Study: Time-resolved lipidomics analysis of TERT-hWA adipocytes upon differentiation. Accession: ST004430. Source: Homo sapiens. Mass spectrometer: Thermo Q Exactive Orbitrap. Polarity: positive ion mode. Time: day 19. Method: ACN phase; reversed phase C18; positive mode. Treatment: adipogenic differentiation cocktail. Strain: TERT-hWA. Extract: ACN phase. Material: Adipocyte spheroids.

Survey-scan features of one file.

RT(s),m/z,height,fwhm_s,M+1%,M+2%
609,615.4877,4.8e4,241,-,-
609,283.2261,3.7e4,25,-,-
612,350.2172,4.6e4,30,-,-
612,342.3003,4.2e4,19,-,-
614,450.3581,5.1e4,16,-,-
614,562.8184,4.7e4,11,-,-
614,302.2327,3.9e4,22,-,-
614,286.2014,3.7e4,19,-,-
614,390.2490,3.6e4,14,-,-
617,614.8191,6.0e4,19,-,-
617,369.8880,6.0e4,19,-,-
617,329.1573,5.4e4,11,-,-
617,446.8881,4.5e4,27,-,-
617,505.8632,4.1e4,25,-,-
617,303.2893,3.8e4,19,-,-
617,480.3536,3.7e4,22,-,-
620,311.1469,6.4e4,289,-,-
620,583.8805,5.6e4,16,-,-
620,391.1075,5.3e4,30,-,-
620,285.1311,5.0e4,14,-,-
620,348.9900,4.8e4,19,-,-
620,373.1394,4.6e4,11,-,-
620,316.2484,3.9e4,14,-,-
620,320.2432,3.3e4,22,-,-
623,573.8498,4.4e4,27,-,-
623,422.3844,4.3e4,27,-,-
623,651.8654,4.0e4,11,-,-
625,388.2543,4.0e4,33,-,-
628,754.0740,1.8e5,16,-,-
628,685.5516,1.5e5,63,44,-
628,844.0811,8.1e4,11,-,-
628,698.5159,7.6e4,16,-,-
628,734.2182,6.0e4,16,-,-
628,727.5700,5.5e4,11,-,-
628,478.1786,5.2e4,35,-,-
628,290.1599,4.8e4,44,-,-
628,288.9221,3.9e4,14,-,-
631,775.0943,1.9e5,16,-,-
631,736.6070,1.7e5,19,50,-
631,810.0884,1.7e5,16,-,-
631,1047.5489,1.5e5,22,59,-
631,1151.8940,1.0e5,14,145,-
631,969.5308,1.0e5,25,-,-
631,764.1010,1.0e5,14,-,-
631,877.5759,1.0e5,16,-,-
631,895.5486,9.8e4,22,-,-
631,912.0688,9.6e4,14,-,-
631,531.4412,9.2e4,35,-,-
631,872.5646,6.3e4,11,-,-
631,1037.5204,6.2e4,16,-,-
631,562.5417,5.5e4,14,-,-
631,380.2795,4.9e4,36,-,-
631,323.1466,4.2e4,38,-,-
631,283.1521,3.9e4,16,-,-
631,253.2161,3.8e4,22,-,-
633,753.7254,1.6e5,25,-,-
633,753.5025,1.5e5,22,42,-
633,901.5439,1.4e5,22,43,-
633,873.5674,1.2e5,22,-,-
633,859.5611,1.1e5,16,-,-
633,490.4267,8.9e4,14,-,-
633,945.5632,8.0e4,14,-,-
633,778.0723,6.3e4,16,-,-
633,272.2222,4.9e4,44,-,-
633,253.1426,4.7e4,49,-,-
633,557.4459,4.6e4,271,-,-
636,513.3712,1.6e5,16,45,-
636,492.4425,1.1e5,14,-,-
636,769.5582,9.8e4,11,-,-
636,739.5485,9.8e4,30,-,-
636,764.5600,8.9e4,16,-,-
636,1115.5348,8.8e4,22,-,-
636,705.2382,6.1e4,16,-,-
636,1105.5061,5.8e4,16,-,-
636,615.4878,5.7e4,94,-,-
636,327.1416,5.2e4,30,-,-
639,720.5540,1.2e5,44,55,-
639,717.5920,1.1e5,25,-,-
639,319.2244,5.6e4,44,-,-
639,705.5263,5.4e4,63,-,-
639,349.0602,5.0e4,41,-,-
642,603.4400,1.7e5,11,-,-
642,744.4934,1.5e5,19,-,-
642,774.2547,1.3e5,11,-,-
642,812.5410,6.9e4,11,-,-
644,556.4943,1.6e5,16,40,-
644,393.2885,9.1e4,84,-,-
644,572.4893,6.4e4,11,-,-
644,450.3584,5.8e4,14,-,-
644,407.2831,5.2e4,123,-,-
644,251.1640,4.3e4,38,-,-
647,854.4502,1.2e5,14,-,-
650,721.5083,1.9e5,16,-,-
650,745.4958,1.6e5,19,47,-
650,792.6061,1.4e5,14,74,59
650,753.4236,1.4e5,14,-,-
650,796.5272,1.2e5,11,-,-
650,922.4396,9.5e4,11,-,-
650,824.5239,9.4e4,14,-,-
650,776.4345,6.1e4,11,-,-
